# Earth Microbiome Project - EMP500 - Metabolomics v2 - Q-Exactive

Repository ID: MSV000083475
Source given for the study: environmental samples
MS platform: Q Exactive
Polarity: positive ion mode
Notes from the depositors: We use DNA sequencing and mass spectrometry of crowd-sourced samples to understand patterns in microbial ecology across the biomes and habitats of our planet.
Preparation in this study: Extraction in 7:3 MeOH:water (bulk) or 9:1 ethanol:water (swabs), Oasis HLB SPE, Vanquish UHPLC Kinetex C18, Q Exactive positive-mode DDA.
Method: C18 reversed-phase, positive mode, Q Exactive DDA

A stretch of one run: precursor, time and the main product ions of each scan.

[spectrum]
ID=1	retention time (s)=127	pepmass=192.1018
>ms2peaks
133.0648/135
192.1018/999

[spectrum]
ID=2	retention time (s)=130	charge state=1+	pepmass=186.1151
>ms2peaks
74.9168/56
87.9699/65
98.9233/63
130.0650/225
171.0917/162
186.1150/999

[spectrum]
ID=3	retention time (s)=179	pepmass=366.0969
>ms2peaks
52.2159/58
58.4998/52
60.6652/55
83.1264/63
90.1428/55
131.6340/56
140.4925/66
183.5582/88
263.1579/107
366.0972/999

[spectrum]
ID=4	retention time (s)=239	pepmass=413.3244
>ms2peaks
95.0852/5
98.0964/9
99.0996/5
395.2953/5
413.3237/999

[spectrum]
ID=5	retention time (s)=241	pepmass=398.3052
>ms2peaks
52.0432/57
98.0958/48
211.7865/54
321.1723/59
398.3013/999

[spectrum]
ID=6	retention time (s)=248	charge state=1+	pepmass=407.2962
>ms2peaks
83.0856/674
95.0854/993
105.0700/887
121.1009/999
133.1009/661
145.1013/677
163.1481/766
185.1328/718
199.1497/653
389.2859/820

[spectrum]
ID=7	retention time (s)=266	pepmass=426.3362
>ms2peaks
81.0696/119
95.0856/77
208.1704/51
409.2708/88
426.3400/999

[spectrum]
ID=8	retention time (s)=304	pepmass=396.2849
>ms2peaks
60.0561/114
67.0546/85
68.0497/72
69.0702/113
81.0702/87
95.0852/96
109.1005/138
147.1176/74
378.2884/97
396.2846/999

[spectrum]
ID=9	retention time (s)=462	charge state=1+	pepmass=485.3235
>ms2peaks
55.9462/55
57.0704/828
85.0649/107
203.0807/62
485.3229/999

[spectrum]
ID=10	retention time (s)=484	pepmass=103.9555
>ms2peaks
58.0655/75
60.0811/77
62.9294/999

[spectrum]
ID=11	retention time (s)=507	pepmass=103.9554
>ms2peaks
58.0655/95
60.0812/55
62.9294/999

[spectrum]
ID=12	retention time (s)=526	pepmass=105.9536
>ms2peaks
59.9689/49
64.9276/999
65.0263/189
66.0342/75

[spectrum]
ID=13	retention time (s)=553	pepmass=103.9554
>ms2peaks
58.0655/61
60.0811/33
62.9294/999
88.9689/32

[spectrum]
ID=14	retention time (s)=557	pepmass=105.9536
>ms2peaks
64.9275/999
65.0265/93
91.8702/88

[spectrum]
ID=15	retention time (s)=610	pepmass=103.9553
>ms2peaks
62.9294/999
74.9961/49
95.8353/49

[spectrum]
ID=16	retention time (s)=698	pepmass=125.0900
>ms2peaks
84.0444/60
99.0934/51
125.0902/999

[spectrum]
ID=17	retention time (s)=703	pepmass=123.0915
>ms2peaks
81.0701/17
82.0650/22
83.0604/40
123.0915/999

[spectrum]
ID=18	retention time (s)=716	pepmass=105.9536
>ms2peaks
60.9869/78
64.9276/932
78.9971/160
97.0076/999
99.0032/96

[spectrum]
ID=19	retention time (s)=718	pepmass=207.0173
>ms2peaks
115.9640/999
116.9718/61
133.9745/434
156.9908/42
165.9908/80
184.0013/158

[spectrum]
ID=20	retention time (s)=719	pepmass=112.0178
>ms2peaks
70.9420/999
71.9404/61
79.9967/26
88.0042/94
88.9523/485
89.0019/980
97.0095/57
98.0071/491
106.9628/99
107.0125/20

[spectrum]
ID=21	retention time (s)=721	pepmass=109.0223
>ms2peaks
67.9352/365
72.9374/70
74.9978/46
77.0012/103
77.9989/112
86.0064/812
87.0040/999
90.9476/50
95.0115/74
96.0092/91

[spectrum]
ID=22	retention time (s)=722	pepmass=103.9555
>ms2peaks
58.0655/22
60.9580/25
60.9868/65
62.9294/582
78.9971/158
97.0075/999
99.0032/75

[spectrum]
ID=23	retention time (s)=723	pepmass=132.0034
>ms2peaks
62.9294/175
72.9373/999
88.0042/373
89.0019/156
90.9032/205
90.9476/497
97.0093/173
99.0032/223
113.9636/573
122.0191/437

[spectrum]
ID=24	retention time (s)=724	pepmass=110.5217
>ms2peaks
72.9372/45
77.9988/148
87.0040/999
88.0040/86
90.9475/32
96.0091/65
97.0094/33

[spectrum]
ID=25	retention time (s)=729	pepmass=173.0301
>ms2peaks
90.9033/81
99.0032/98
113.9634/24
122.0192/578
128.1433/29
131.9299/63
131.9740/48
132.0034/143
149.9402/223
150.0140/999

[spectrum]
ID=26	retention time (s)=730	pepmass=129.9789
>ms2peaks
70.9420/60
77.9989/95
86.0064/41
87.0040/999
88.9525/95
96.0092/117
97.0075/105
106.9629/27
111.9682/60
113.9636/250

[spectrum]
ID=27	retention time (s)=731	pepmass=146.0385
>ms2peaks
62.9294/79
64.9275/75
97.0075/185
118.9668/82
121.9661/272
122.0191/999
122.9692/147
123.0227/746
123.9642/573
124.0148/330

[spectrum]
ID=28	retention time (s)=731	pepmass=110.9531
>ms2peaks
51.9405/92
67.9352/87
69.9337/145
70.9420/144
77.9987/74
87.0041/692
88.0042/999
88.9524/68
96.0093/62
97.0095/605

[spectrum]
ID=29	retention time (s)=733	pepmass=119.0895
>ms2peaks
59.0688/33
59.0733/47
59.9306/290
60.0767/52
76.9332/30
77.9334/78
78.9306/72
90.9479/33
97.0075/98
119.0896/999

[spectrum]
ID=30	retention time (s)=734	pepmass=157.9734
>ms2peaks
51.9777/20
76.9327/22
78.9972/71
97.0076/340
106.9918/378
115.9641/53
116.9608/36
125.0024/999
129.9791/38
